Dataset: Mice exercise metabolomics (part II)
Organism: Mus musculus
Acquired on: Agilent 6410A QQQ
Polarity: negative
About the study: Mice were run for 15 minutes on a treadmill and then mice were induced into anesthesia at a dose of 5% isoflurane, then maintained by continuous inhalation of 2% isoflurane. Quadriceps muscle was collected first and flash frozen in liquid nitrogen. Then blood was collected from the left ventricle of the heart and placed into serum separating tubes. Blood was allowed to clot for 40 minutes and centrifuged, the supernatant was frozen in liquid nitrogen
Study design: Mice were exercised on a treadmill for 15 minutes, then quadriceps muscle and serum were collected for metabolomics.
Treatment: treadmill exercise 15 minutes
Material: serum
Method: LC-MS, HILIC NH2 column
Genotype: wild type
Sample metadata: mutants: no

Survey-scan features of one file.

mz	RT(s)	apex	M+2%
128.037	917	2.2e3	-
143.109	917	1.2e3	-
331.111	917	1.1e3	-
304.064	917	1.1e3	-
420.963	917	9.9e2	-
330.072	917	9.3e2	-
489.278	918	1.2e3	-
515.285	918	1.1e3	-
329.074	918	1.0e3	-
752.122	918	1.0e3	-
258.923	918	9.0e2	-
256.238	919	1.1e3	-
285.100	919	9.0e2	-
312.794	920	1.1e3	-
501.266	920	8.6e2	-
210.929	921	1.5e3	-
225.101	921	1.1e3	-
714.166	922	2.1e3	-
331.106	922	1.1e3	-
345.086	923	1.7e3	-
461.267	923	1.0e3	-
1040.038	924	9.7e2	-
156.916	924	8.9e2	-
459.260	924	8.7e2	-
248.045	925	1.5e3	-
263.048	925	1.0e3	-
199.807	928	1.5e3	-
318.077	928	1.1e3	-
261.057	929	9.9e2	-
433.291	929	8.1e2	-
403.199	930	3.6e3	-
310.795	930	1.5e3	-
162.841	931	1.6e3	-
343.213	931	1.3e3	-
210.923	931	1.1e3	-
172.882	931	8.3e2	-
236.863	932	4.0e3	-
389.181	932	2.1e3	-
248.048	933	1.3e3	-
136.893	934	1.1e3	-
315.185	935	1.5e3	-
375.171	935	1.2e3	-
263.052	935	9.8e2	-
301.165	936	1.1e3	-
330.080	936	8.9e2	-
503.268	936	8.7e2	-
193.056	936	8.4e2	-
246.889	936	8.2e2	-
195.813	937	2.3e3	-
274.056	937	1.7e3	-
228.849	937	1.0e3	-
249.036	938	4.0e3	-
156.912	938	9.5e2	-
171.140	938	8.8e2	-
325.021	939	1.8e3	-
210.928	939	1.6e3	-
156.916	939	1.0e3	-
208.936	940	2.1e3	-
248.045	940	1.4e3	-
331.112	940	9.0e2	-
286.914	942	1.4e3	-
261.061	942	1.4e3	-
339.036	942	1.1e3	-
327.019	943	8.6e2	-
220.889	945	1.7e3	-
138.943	945	1.7e3	-
307.138	945	9.1e2	-
154.947	946	3.3e3	-
331.107	946	9.0e2	-
231.098	946	8.9e2	-
141.020	946	8.2e2	-
249.039	948	3.7e3	-
232.926	948	2.9e3	-
250.981	948	1.2e3	-
124.010	948	1.0e3	-
503.276	948	8.3e2	-
399.103	949	3.7e3	-
263.111	949	1.1e3	-
256.239	949	8.5e2	-
172.885	949	8.3e2	-
160.846	950	1.6e3	-
136.936	950	1.1e3	-
134.897	952	3.2e3	-
433.296	952	1.0e3	-
201.080	953	2.2e3	-
188.059	954	3.0e3	-
228.850	954	8.9e2	-
325.170	955	1.2e3	-
210.929	955	1.2e3	-
205.072	955	1.0e3	-
134.930	955	9.4e2	-
176.048	956	1.4e3	-
231.124	956	1.2e3	-
304.065	956	8.4e2	-
130.053	957	3.0e3	-
145.052	958	3.6e3	-
211.059	958	1.8e3	-
230.849	959	1.0e3	-
489.280	959	9.5e2	-
215.130	960	2.3e3	-
